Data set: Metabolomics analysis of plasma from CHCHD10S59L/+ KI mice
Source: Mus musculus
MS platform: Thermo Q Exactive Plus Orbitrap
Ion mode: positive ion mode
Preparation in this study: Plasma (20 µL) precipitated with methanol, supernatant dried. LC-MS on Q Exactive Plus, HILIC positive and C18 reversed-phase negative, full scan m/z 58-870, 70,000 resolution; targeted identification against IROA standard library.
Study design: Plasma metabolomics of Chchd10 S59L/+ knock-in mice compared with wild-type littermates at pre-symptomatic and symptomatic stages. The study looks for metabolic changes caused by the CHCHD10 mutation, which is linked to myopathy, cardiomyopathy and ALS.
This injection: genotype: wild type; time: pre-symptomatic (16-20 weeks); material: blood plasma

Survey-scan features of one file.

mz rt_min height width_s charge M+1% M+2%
393.241 1.95 1.0e6 2 1 15 -
389.263 1.95 9.6e5 5 1 27 -
538.321 1.95 4.2e5 2 1 32 -
461.134 1.95 4.0e5 3 - - -
223.053 1.96 1.2e6 7 1 14 33
226.144 1.96 8.4e5 4 - - -
556.332 1.96 7.5e5 3 1 32 -
246.134 1.96 5.5e5 6 - - -
205.042 1.96 5.1e5 4 - - -
125.016 1.96 4.7e5 5 - - -
320.138 1.96 4.6e5 3 - - -
228.171 1.96 3.4e5 4 - - -
172.097 1.96 2.0e6 3 1 9 -
259.166 1.96 1.4e6 3 1 16 -
88.076 1.96 1.4e6 42 - - -
422.155 1.96 1.1e6 4 1 29 -
185.165 1.96 6.8e5 4 - - -
226.081 1.96 6.8e5 4 1 13 -
133.076 1.96 4.0e5 3 - - -
177.047 1.96 4.0e5 3 - - -
253.094 1.96 3.2e5 5 - - -
168.139 1.96 3.1e5 3 - - -
74.097 1.96 1.7e6 4 - - -
357.240 1.96 6.7e5 4 1 22 -
427.243 1.96 6.1e5 5 1 28 -
340.261 1.96 6.1e5 5 - - -
191.107 1.96 5.5e5 4 - - -
192.066 1.96 3.9e5 3 - - -
553.311 1.97 1.0e6 5 1 41 -
332.332 1.97 9.6e5 5 1 33 -
286.177 1.97 6.5e5 4 - - -
402.133 1.97 5.7e5 4 - - -
199.181 1.97 5.3e5 3 - - -
319.203 1.97 4.7e5 5 - - -
373.234 1.97 3.4e5 5 - - -
173.129 1.97 3.1e5 4 - - -
255.098 1.97 4.3e5 4 - - -
236.092 1.98 4.1e5 3 - - -
362.255 1.98 3.3e5 4 - - -
231.171 1.98 7.8e5 5 - - -
